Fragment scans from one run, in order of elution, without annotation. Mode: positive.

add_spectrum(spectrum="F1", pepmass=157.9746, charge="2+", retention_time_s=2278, peak_list=[(56.9651, 7), (57.9351, 7), (75.9453, 4), (93.9560, 5), (98.9754, 100), (116.9720, 79), (116.9860, 79), (131.9955, 9), (134.9587, 9), (134.9966, 36), (152.9693, 32), (153.0072, 4), (170.9798, 4), (175.9853, 4)])

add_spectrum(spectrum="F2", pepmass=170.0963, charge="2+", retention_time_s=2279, peak_list=[(59.0606, 1), (68.0495, 1), (70.0652, 2), (92.0495, 6), (93.0573, 9), (111.0918, 16), (112.0757, 1), (145.9670, 1), (163.9773, 1), (170.0965, 100), (175.9720, 1)])

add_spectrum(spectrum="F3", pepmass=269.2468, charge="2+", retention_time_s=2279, peak_list=[(55.0546, 10), (57.0702, 28), (67.0544, 10), (68.9972, 5), (69.0700, 33), (71.0856, 13), (79.0543, 5), (81.0699, 21), (83.0855, 30), (85.1012, 5), (93.0699, 9), (95.0856, 16), (97.0647, 7), (97.1012, 26), (107.0855, 10), (109.1013, 11), (111.0077, 21), (111.0805, 7), (111.1169, 9), (121.1012, 19), (123.1168, 8), (125.0962, 6), (135.1169, 18), (139.0027, 100), (149.1326, 12), (157.0133, 37), (163.1482, 8), (219.2107, 9)])

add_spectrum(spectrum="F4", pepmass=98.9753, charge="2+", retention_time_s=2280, peak_list=[(56.9651, 100), (98.9753, 53), (116.9859, 43)])

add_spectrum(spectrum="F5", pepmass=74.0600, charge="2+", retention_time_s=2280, peak_list=[(56.0498, 13), (57.0338, 30), (74.0601, 100)])

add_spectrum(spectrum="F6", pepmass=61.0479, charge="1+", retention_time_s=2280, peak_list=[(61.0417, 18), (61.0480, 100)])

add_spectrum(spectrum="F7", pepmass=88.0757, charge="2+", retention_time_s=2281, peak_list=[(60.0447, 3), (70.0652, 28), (71.0493, 2), (71.0685, 1), (72.9982, 3), (88.0757, 100)])

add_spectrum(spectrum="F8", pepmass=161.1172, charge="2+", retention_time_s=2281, peak_list=[(57.0702, 5), (72.0809, 3), (87.0442, 45), (101.0085, 15), (105.0701, 13), (117.0700, 4), (118.9676, 10), (119.0191, 100), (119.0857, 11), (119.9674, 16), (119.9714, 4), (133.0649, 42), (133.1014, 10), (137.0297, 33), (143.0858, 4), (154.9649, 5), (155.9648, 4), (179.0403, 5), (179.0574, 3)])

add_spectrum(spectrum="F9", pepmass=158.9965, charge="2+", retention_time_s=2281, peak_list=[(56.9651, 11), (72.0445, 16), (98.9754, 100), (99.9788, 6), (114.0551, 5), (116.9860, 75), (117.0697, 4), (117.9753, 5), (117.9893, 5), (131.0856, 10), (131.1180, 4), (134.9966, 39), (135.9568, 5), (153.0072, 4), (153.9672, 7)])

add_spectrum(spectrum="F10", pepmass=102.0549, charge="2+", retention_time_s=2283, peak_list=[(56.0498, 100), (57.0702, 12), (58.0654, 3), (58.0735, 12), (60.0447, 14), (60.0810, 12), (74.0601, 7), (84.0444, 26), (84.0809, 4), (85.0284, 3), (102.0550, 19)])

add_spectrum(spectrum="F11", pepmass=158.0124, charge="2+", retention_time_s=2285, peak_list=[(56.9651, 7), (57.9351, 6), (75.9453, 4), (93.9559, 5), (98.9753, 100), (116.9719, 88), (116.9859, 78), (131.9954, 7), (134.9586, 9), (134.9964, 37), (152.9692, 34), (153.0070, 4), (170.9798, 4), (175.9853, 4)])

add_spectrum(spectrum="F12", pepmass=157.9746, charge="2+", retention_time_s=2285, peak_list=[(56.9651, 6), (57.9351, 7), (75.9453, 5), (93.9559, 5), (98.9753, 100), (116.9719, 91), (116.9859, 77), (131.9954, 7), (134.9586, 10), (134.9964, 36), (152.9692, 34), (153.0069, 4), (170.9798, 5), (175.9852, 4)])

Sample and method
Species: Mus musculus
MS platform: Thermo Exactive Plus Orbitrap
Treatment: LPS
Genotype: wild type
Method: HILIC, positive mode
Time: 9 h
Material: bone marrow-derived macrophages
Sample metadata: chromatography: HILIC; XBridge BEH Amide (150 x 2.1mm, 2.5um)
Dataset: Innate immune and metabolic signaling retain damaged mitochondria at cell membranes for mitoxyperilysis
